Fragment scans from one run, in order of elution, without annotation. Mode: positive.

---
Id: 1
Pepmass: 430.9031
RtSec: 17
ions:
- [226.952, 100]
- [316.865, 13]
- [316.874, 11]
- [294.875, 10]
- [238.890, 8]
- [429.369, 7]
- [248.882, 6]
- [244.898, 6]
- [393.138, 6]
- [303.883, 5]
- [429.315, 5]
- [408.934, 4]
- [229.163, 4]
- [305.901, 4]

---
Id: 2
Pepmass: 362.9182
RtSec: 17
ions:
- [226.952, 100]
- [336.934, 44]
- [266.886, 41]
- [226.974, 32]
- [204.880, 29]
- [215.169, 29]
- [274.949, 26]
- [289.941, 26]
- [294.877, 25]
- [211.894, 23]
- [248.989, 23]
- [207.871, 22]
- [227.895, 22]
- [294.904, 22]

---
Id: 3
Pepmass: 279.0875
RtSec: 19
ions:
- [219.058, 100]
- [201.041, 97]
- [201.049, 62]
- [202.997, 21]
- [202.050, 21]
- [220.059, 20]
- [218.021, 19]
- [205.017, 18]
- [253.906, 14]
- [206.105, 13]
- [232.027, 13]
- [209.047, 13]
- [233.089, 12]
- [201.016, 12]

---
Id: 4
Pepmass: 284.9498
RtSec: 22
ions:
- [244.903, 100]
- [269.247, 95]
- [225.965, 79]
- [214.944, 77]
- [269.185, 74]
- [242.903, 70]
- [253.114, 70]
- [223.212, 67]
- [236.139, 67]
- [225.231, 65]
- [226.218, 65]
- [198.992, 56]
- [267.154, 56]
- [197.128, 53]

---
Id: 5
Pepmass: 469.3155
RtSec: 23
ions:
- [200.951, 100]
- [283.172, 94]
- [262.927, 36]
- [382.967, 29]
- [303.927, 29]
- [218.924, 26]
- [220.928, 26]
- [280.918, 26]
- [386.886, 26]
- [264.924, 24]
- [284.170, 24]
- [330.850, 24]
- [198.897, 23]
- [294.182, 23]

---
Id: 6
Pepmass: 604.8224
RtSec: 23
ions:
- [226.952, 100]
- [536.854, 48]
- [359.953, 46]
- [336.929, 35]
- [194.936, 34]
- [398.898, 34]
- [226.968, 32]
- [302.923, 30]
- [410.947, 30]
- [408.794, 29]
- [238.159, 26]
- [382.926, 26]
- [516.852, 26]
- [527.855, 24]

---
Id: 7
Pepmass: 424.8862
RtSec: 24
ions:
- [288.923, 100]
- [220.934, 81]
- [239.148, 78]
- [331.925, 46]
- [286.945, 23]
- [239.162, 22]
- [239.176, 21]
- [198.960, 20]
- [350.911, 18]
- [306.847, 17]
- [221.940, 16]
- [343.048, 14]
- [218.919, 14]
- [220.978, 14]

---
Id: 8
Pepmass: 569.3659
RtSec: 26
ions:
- [226.959, 100]
- [371.225, 88]
- [288.918, 48]
- [434.866, 38]
- [198.957, 30]
- [294.938, 26]
- [200.948, 25]
- [371.257, 24]
- [457.927, 24]
- [499.829, 23]
- [371.207, 23]
- [362.918, 22]
- [242.927, 21]
- [471.802, 20]

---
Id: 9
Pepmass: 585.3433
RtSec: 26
ions:
- [226.950, 100]
- [371.224, 28]
- [256.960, 24]
- [458.929, 22]
- [382.918, 20]
- [286.936, 19]
- [311.932, 18]
- [286.927, 18]
- [198.956, 17]
- [421.894, 17]
- [371.241, 17]
- [393.951, 16]
- [451.927, 16]
- [385.226, 15]

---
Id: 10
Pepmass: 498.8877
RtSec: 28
ions:
- [226.950, 100]
- [283.173, 34]
- [430.842, 18]
- [294.878, 16]
- [376.918, 16]
- [331.922, 15]
- [392.939, 14]
- [441.295, 14]
- [430.883, 12]
- [221.144, 11]
- [400.805, 10]
- [412.847, 10]
- [198.168, 10]
- [362.969, 10]

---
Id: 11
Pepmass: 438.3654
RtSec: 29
ions:
- [239.146, 100]
- [409.937, 12]
- [300.893, 11]
- [240.154, 10]
- [306.880, 9]
- [301.217, 8]
- [288.925, 8]
- [326.831, 7]
- [328.022, 7]
- [226.952, 6]
- [344.930, 6]
- [232.911, 6]
- [233.047, 6]
- [245.897, 5]

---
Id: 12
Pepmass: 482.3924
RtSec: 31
ions:
- [283.174, 100]
- [284.174, 24]
- [283.202, 18]
- [226.977, 15]
- [413.932, 14]
- [465.381, 14]
- [278.953, 13]
- [250.927, 12]
- [366.927, 12]
- [250.973, 10]
- [201.954, 9]
- [331.923, 9]
- [425.833, 9]
- [455.940, 9]

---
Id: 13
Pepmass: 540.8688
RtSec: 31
ions:
- [226.952, 100]
- [327.208, 70]
- [200.953, 61]
- [268.919, 37]
- [286.910, 29]
- [510.844, 27]
- [336.921, 26]
- [482.905, 25]
- [523.406, 25]
- [336.951, 24]
- [388.827, 23]
- [195.133, 21]
- [224.921, 20]
- [347.930, 19]

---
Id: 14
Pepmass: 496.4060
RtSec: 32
ions:
- [283.176, 100]
- [226.947, 72]
- [262.193, 15]
- [362.860, 15]
- [380.889, 15]
- [331.926, 12]
- [319.906, 12]
- [253.105, 12]
- [245.976, 11]
- [341.881, 11]
- [213.039, 10]
- [455.865, 10]
- [229.223, 10]
- [347.930, 10]

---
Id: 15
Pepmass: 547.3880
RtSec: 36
ions:
- [305.141, 100]
- [323.151, 49]
- [226.955, 27]
- [306.142, 14]
- [288.925, 12]
- [198.955, 12]
- [412.975, 7]
- [502.891, 6]
- [306.901, 6]
- [350.941, 6]
- [479.235, 6]
- [211.022, 5]
- [390.883, 5]
- [452.794, 5]

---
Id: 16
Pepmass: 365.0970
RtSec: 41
ions:
- [218.865, 100]
- [336.936, 90]
- [214.987, 83]
- [337.937, 66]
- [338.930, 51]
- [203.055, 49]
- [276.870, 46]
- [195.089, 43]
- [205.064, 41]
- [203.040, 38]
- [305.018, 37]
- [205.075, 36]
- [212.095, 36]
- [230.870, 34]

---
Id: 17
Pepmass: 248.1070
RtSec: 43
ions:
- [246.171, 100]
- [246.192, 23]
- [217.023, 13]
- [207.108, 11]
- [202.024, 11]
- [206.120, 10]
- [231.045, 9]
- [201.020, 8]
- [230.142, 8]
- [210.077, 7]
- [219.171, 7]
- [229.228, 7]
- [211.137, 6]
- [234.114, 6]

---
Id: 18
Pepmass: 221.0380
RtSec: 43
ions:
- [203.083, 100]
- [202.096, 93]
- [205.097, 65]
- [202.106, 44]
- [204.088, 42]
- [204.075, 20]
- [219.173, 20]
- [203.007, 19]
- [219.123, 17]
- [219.279, 12]
- [219.107, 11]
- [204.812, 10]
- [203.201, 9]

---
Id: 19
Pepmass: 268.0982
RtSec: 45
ions:
- [266.135, 100]
- [249.121, 89]
- [211.112, 79]
- [251.117, 78]
- [209.108, 73]
- [250.147, 65]
- [203.074, 57]
- [232.111, 55]
- [248.112, 51]
- [207.069, 42]
- [224.118, 41]
- [230.105, 41]
- [199.134, 36]
- [206.155, 35]

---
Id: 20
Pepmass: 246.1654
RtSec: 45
ions:
- [201.021, 100]
- [214.096, 100]
- [197.098, 74]
- [217.018, 70]
- [219.003, 66]
- [201.114, 60]
- [220.169, 60]
- [202.968, 58]
- [219.150, 58]
- [229.154, 58]
- [244.092, 58]
- [244.155, 58]
- [201.081, 57]
- [218.001, 57]

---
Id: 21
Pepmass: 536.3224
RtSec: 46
ions:
- [518.326, 100]
- [519.328, 25]
- [534.317, 8]
- [520.332, 5]
- [205.069, 4]
- [500.314, 3]
- [519.370, 3]

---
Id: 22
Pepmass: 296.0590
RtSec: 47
ions:
- [296.061, 100]
- [237.002, 44]
- [278.148, 43]
- [294.112, 37]
- [221.110, 34]
- [277.136, 27]
- [282.918, 27]
- [212.179, 27]
- [200.008, 25]
- [233.189, 25]
- [203.068, 23]
- [230.119, 23]
- [210.088, 23]
- [226.080, 23]

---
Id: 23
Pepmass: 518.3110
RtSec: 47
ions:
- [518.316, 100]
- [516.272, 47]
- [205.069, 46]
- [335.217, 43]
- [515.281, 40]
- [471.800, 31]
- [406.934, 27]
- [398.259, 24]
- [207.015, 23]
- [309.273, 22]
- [354.829, 22]
- [330.819, 22]
- [416.278, 21]
- [516.309, 21]

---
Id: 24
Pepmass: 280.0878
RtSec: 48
ions:
- [219.056, 100]
- [221.018, 49]
- [201.050, 36]
- [250.179, 31]
- [222.026, 20]
- [220.937, 17]
- [201.070, 16]
- [195.081, 16]
- [201.036, 14]
- [202.049, 13]
- [233.957, 11]
- [236.040, 11]
- [222.118, 11]
- [223.073, 11]

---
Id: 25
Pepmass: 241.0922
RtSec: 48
ions:
- [224.114, 100]
- [197.136, 88]
- [225.091, 78]
- [241.093, 78]
- [209.059, 69]
- [222.148, 68]
- [195.051, 52]
- [197.189, 52]
- [200.125, 51]
- [239.174, 46]
- [196.098, 45]
- [211.088, 45]
- [224.086, 43]
- [200.142, 42]

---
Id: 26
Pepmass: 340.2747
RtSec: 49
ions:
- [251.070, 100]
- [238.098, 55]
- [223.075, 36]
- [205.069, 35]
- [251.106, 29]
- [233.062, 24]
- [195.086, 22]
- [279.100, 22]
- [223.112, 18]
- [279.097, 17]
- [338.239, 15]
- [305.135, 14]
- [239.111, 13]
- [239.102, 13]

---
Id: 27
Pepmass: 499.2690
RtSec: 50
ions:
- [497.267, 100]
- [497.314, 14]
- [205.069, 14]
- [226.954, 8]
- [319.223, 7]
- [497.387, 6]
- [481.291, 5]
- [365.107, 5]
- [283.170, 4]
- [229.099, 4]
- [496.401, 4]
- [220.929, 3]
- [460.797, 3]
- [261.173, 3]

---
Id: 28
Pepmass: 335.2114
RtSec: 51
ions:
- [333.200, 100]
- [204.132, 75]
- [297.299, 67]
- [226.892, 61]
- [280.098, 58]
- [333.177, 57]
- [228.098, 49]
- [220.885, 46]
- [223.061, 46]
- [325.032, 46]
- [255.010, 44]
- [290.022, 43]
- [214.989, 42]
- [227.070, 42]

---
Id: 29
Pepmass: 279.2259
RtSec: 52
ions:
- [201.044, 100]
- [219.058, 79]
- [223.166, 58]
- [209.158, 56]
- [195.137, 53]
- [221.120, 30]
- [219.210, 22]
- [221.021, 21]
- [195.080, 19]
- [277.209, 18]
- [210.153, 17]
- [224.076, 17]
- [219.177, 17]
- [204.004, 16]

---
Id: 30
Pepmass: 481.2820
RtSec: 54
ions:
- [479.203, 100]
- [283.173, 99]
- [479.219, 94]
- [338.281, 88]
- [461.204, 81]
- [479.252, 77]
- [337.271, 77]
- [461.197, 70]
- [479.273, 47]
- [283.189, 34]
- [225.043, 24]
- [463.286, 24]
- [306.275, 19]
- [462.209, 19]

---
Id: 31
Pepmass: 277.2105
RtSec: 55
ions:
- [277.214, 100]
- [201.047, 78]
- [259.207, 32]
- [219.054, 25]
- [202.052, 22]
- [220.876, 19]
- [233.119, 18]
- [203.005, 14]
- [222.951, 13]
- [275.167, 13]
- [227.103, 12]
- [195.137, 11]
- [261.232, 11]
- [217.021, 11]

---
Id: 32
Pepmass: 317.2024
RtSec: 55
ions:
- [300.280, 100]
- [315.199, 97]
- [235.246, 95]
- [195.092, 82]
- [301.212, 70]
- [209.111, 62]
- [256.239, 60]
- [298.133, 60]
- [235.958, 52]
- [196.152, 48]
- [254.976, 48]
- [282.326, 47]
- [200.103, 45]
- [205.069, 45]

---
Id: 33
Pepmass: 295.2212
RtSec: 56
ions:
- [277.219, 100]
- [249.224, 27]
- [278.218, 23]
- [231.206, 14]
- [207.137, 14]
- [207.131, 12]
- [259.204, 11]
- [221.155, 11]
- [241.203, 9]
- [277.195, 9]
- [279.228, 6]
- [219.212, 5]
- [217.194, 5]
- [227.050, 5]

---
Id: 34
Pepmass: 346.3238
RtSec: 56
ions:
- [282.287, 100]
- [328.320, 92]
- [328.343, 68]
- [310.275, 66]
- [311.318, 53]
- [329.331, 52]
- [282.276, 51]
- [310.312, 43]
- [306.949, 36]
- [257.144, 34]
- [328.097, 32]
- [344.711, 32]
- [247.243, 30]
- [280.305, 29]

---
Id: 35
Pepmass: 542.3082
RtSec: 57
ions:
- [483.249, 100]
- [484.253, 19]
- [337.273, 16]
- [483.314, 5]
- [485.254, 4]
- [338.267, 3]
- [263.243, 3]
- [483.346, 3]
- [485.270, 2]
- [338.274, 2]

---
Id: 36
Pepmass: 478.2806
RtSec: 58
ions:
- [337.274, 100]
- [433.234, 18]
- [338.278, 15]
- [476.274, 14]
- [460.274, 13]
- [337.308, 12]
- [461.286, 10]
- [216.063, 9]
- [460.294, 8]
- [306.276, 6]
- [426.310, 6]
- [341.213, 5]
- [339.289, 5]
- [338.209, 5]

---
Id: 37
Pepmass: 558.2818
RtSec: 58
ions:
- [499.220, 100]
- [500.220, 26]
- [288.922, 12]
- [501.214, 10]
- [337.273, 8]
- [556.434, 8]
- [373.106, 8]
- [556.407, 8]
- [556.378, 8]
- [501.237, 7]
- [524.475, 7]
- [555.889, 7]
- [542.312, 7]
- [375.095, 6]

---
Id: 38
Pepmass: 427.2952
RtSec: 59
ions:
- [425.305, 100]
- [407.297, 100]
- [301.181, 69]
- [409.311, 65]
- [239.148, 64]
- [331.926, 55]
- [408.299, 41]
- [283.176, 35]
- [243.137, 31]
- [368.275, 31]
- [425.263, 31]
- [267.173, 30]
- [411.317, 28]
- [383.305, 28]

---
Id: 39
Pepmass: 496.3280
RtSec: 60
ions:
- [283.172, 100]
- [236.148, 99]
- [478.335, 99]
- [478.320, 53]
- [479.342, 52]
- [258.113, 45]
- [226.952, 40]
- [437.209, 28]
- [273.938, 26]
- [494.338, 23]
- [292.860, 22]
- [334.839, 21]
- [494.279, 20]
- [461.316, 19]

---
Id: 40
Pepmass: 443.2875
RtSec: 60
ions:
- [425.304, 100]
- [283.169, 21]
- [285.187, 21]
- [426.303, 21]
- [427.314, 19]
- [407.294, 19]
- [306.221, 16]
- [409.299, 15]
- [441.274, 14]
- [410.320, 13]
- [383.289, 12]
- [227.142, 12]
- [203.109, 12]
- [426.322, 11]

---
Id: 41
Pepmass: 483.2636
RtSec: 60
ions:
- [283.177, 100]
- [481.279, 97]
- [481.293, 69]
- [481.254, 25]
- [465.322, 21]
- [447.292, 17]
- [481.323, 16]
- [226.058, 15]
- [480.394, 14]
- [465.237, 12]
- [288.925, 12]
- [481.365, 12]
- [288.912, 11]
- [260.919, 10]

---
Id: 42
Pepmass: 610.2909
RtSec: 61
ions:
- [377.321, 100]
- [542.317, 66]
- [395.336, 65]
- [483.252, 28]
- [544.339, 27]
- [226.951, 17]
- [543.322, 16]
- [378.327, 16]
- [203.003, 14]
- [251.179, 12]
- [396.341, 11]
- [203.000, 11]
- [396.322, 10]
- [410.275, 10]

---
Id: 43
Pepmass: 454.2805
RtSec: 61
ions:
- [239.151, 100]
- [313.277, 77]
- [454.283, 32]
- [317.207, 30]
- [359.987, 27]
- [451.324, 25]
- [452.332, 23]
- [246.913, 22]
- [452.302, 20]
- [287.224, 18]
- [250.149, 18]
- [362.351, 18]
- [408.976, 18]
- [204.948, 16]

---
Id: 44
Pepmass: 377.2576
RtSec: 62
ions:
- [375.306, 100]
- [195.125, 24]
- [359.305, 21]
- [249.168, 17]
- [235.149, 16]
- [208.123, 12]
- [234.146, 10]
- [235.161, 10]
- [251.194, 10]
- [296.932, 8]
- [252.182, 7]
- [223.146, 7]
- [375.343, 7]
- [263.179, 7]

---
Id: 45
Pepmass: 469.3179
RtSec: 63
ions:
- [467.314, 100]
- [451.317, 13]
- [283.176, 9]
- [449.308, 4]
- [452.326, 4]
- [272.935, 3]
- [466.296, 3]
- [200.953, 3]
- [226.958, 3]
- [368.256, 3]
- [450.308, 3]
- [466.313, 3]
- [467.413, 3]
- [331.993, 3]

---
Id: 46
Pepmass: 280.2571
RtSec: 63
ions:
- [245.224, 100]
- [201.047, 85]
- [219.052, 79]
- [263.234, 78]
- [219.065, 47]
- [249.131, 16]
- [219.212, 16]
- [201.065, 14]
- [194.917, 13]
- [253.992, 12]
- [211.950, 12]
- [226.888, 12]
- [264.242, 12]
- [196.218, 11]

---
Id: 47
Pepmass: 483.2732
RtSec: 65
ions:
- [283.173, 100]
- [341.305, 59]
- [481.271, 42]
- [481.291, 34]
- [481.366, 28]
- [278.894, 20]
- [284.176, 12]
- [481.411, 11]
- [205.068, 9]
- [436.982, 9]
- [465.347, 8]
- [283.199, 8]
- [355.225, 8]
- [342.388, 8]

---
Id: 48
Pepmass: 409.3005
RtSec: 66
ions:
- [407.295, 100]
- [195.125, 52]
- [409.304, 36]
- [381.314, 32]
- [199.109, 20]
- [237.129, 18]
- [273.177, 18]
- [407.321, 18]
- [237.166, 17]
- [281.156, 15]
- [391.294, 15]
- [390.282, 15]
- [389.283, 14]
- [263.138, 14]

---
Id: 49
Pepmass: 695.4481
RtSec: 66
ions:
- [597.491, 100]
- [226.952, 64]
- [467.306, 46]
- [469.328, 33]
- [286.920, 29]
- [598.493, 29]
- [598.474, 28]
- [326.916, 24]
- [503.906, 23]
- [465.301, 23]
- [552.894, 21]
- [206.069, 19]
- [219.159, 19]
- [323.196, 19]

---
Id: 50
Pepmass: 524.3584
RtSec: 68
ions:
- [467.313, 100]
- [522.354, 19]
- [506.364, 18]
- [521.341, 16]
- [522.414, 16]
- [327.202, 15]
- [468.311, 15]
- [455.175, 13]
- [465.298, 13]
- [522.586, 12]
- [341.307, 12]
- [483.310, 11]
- [468.335, 9]
- [507.356, 9]

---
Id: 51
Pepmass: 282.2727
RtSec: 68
ions:
- [247.238, 100]
- [280.094, 78]
- [265.250, 52]
- [250.177, 49]
- [250.173, 34]
- [209.189, 28]
- [240.269, 25]
- [207.102, 24]
- [226.216, 22]
- [265.270, 22]
- [241.084, 17]
- [202.049, 16]
- [213.130, 16]
- [197.141, 15]

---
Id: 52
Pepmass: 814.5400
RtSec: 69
ions:
- [794.536, 100]
- [812.538, 80]
- [325.206, 51]
- [795.543, 33]
- [796.543, 25]
- [796.549, 24]
- [796.575, 20]
- [635.457, 12]
- [811.554, 12]
- [303.238, 11]
- [795.569, 11]
- [476.180, 11]
- [812.428, 10]
- [325.239, 10]

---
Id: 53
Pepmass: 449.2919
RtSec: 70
ions:
- [376.307, 100]
- [447.270, 50]
- [325.209, 49]
- [375.303, 44]
- [377.318, 43]
- [320.913, 40]
- [325.225, 34]
- [447.297, 33]
- [325.246, 33]
- [447.360, 31]
- [231.081, 29]
- [433.285, 29]
- [395.293, 28]
- [239.179, 27]

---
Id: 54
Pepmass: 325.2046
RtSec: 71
ions:
- [323.259, 100]
- [305.246, 15]
- [277.253, 7]
- [305.261, 6]
- [323.292, 6]
- [323.317, 5]
- [243.211, 5]
- [253.182, 5]
- [227.897, 4]
- [241.193, 4]
- [249.179, 4]
- [292.268, 4]
- [202.926, 4]
- [232.127, 4]

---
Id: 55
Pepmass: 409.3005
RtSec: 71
ions:
- [391.297, 100]
- [375.306, 82]
- [363.303, 47]
- [393.313, 44]
- [381.318, 43]
- [377.318, 40]
- [250.175, 40]
- [195.123, 39]
- [287.205, 35]
- [321.222, 34]
- [376.307, 33]
- [249.164, 31]
- [363.317, 29]
- [267.180, 26]

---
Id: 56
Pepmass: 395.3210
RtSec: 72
ions:
- [325.212, 100]
- [377.323, 88]
- [251.179, 39]
- [326.213, 33]
- [375.303, 33]
- [195.121, 31]
- [311.237, 31]
- [335.168, 28]
- [253.197, 25]
- [376.308, 22]
- [293.227, 21]
- [378.324, 20]
- [269.192, 19]
- [211.149, 18]

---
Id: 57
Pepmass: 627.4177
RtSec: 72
ions:
- [325.212, 100]
- [326.216, 20]
- [325.242, 8]
- [299.060, 2]
- [371.090, 2]
- [569.369, 2]

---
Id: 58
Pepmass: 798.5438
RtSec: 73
ions:
- [780.557, 100]
- [781.559, 48]
- [782.560, 14]
- [781.604, 5]
- [780.646, 3]
- [325.212, 3]
- [780.668, 3]
- [781.636, 3]
- [780.704, 2]

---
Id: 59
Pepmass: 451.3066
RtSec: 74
ions:
- [449.301, 100]
- [239.150, 68]
- [325.214, 48]
- [334.156, 20]
- [449.333, 18]
- [239.134, 16]
- [331.927, 16]
- [449.354, 14]
- [303.234, 14]
- [437.347, 14]
- [240.150, 14]
- [326.216, 13]
- [449.373, 12]
- [320.923, 11]

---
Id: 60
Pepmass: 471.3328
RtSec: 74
ions:
- [469.325, 100]
- [469.292, 15]
- [469.282, 14]
- [469.363, 13]
- [453.310, 13]
- [451.320, 11]
- [469.276, 10]
- [468.315, 10]
- [284.169, 8]
- [266.905, 7]
- [403.148, 7]
- [468.309, 7]
- [438.710, 7]
- [288.928, 7]
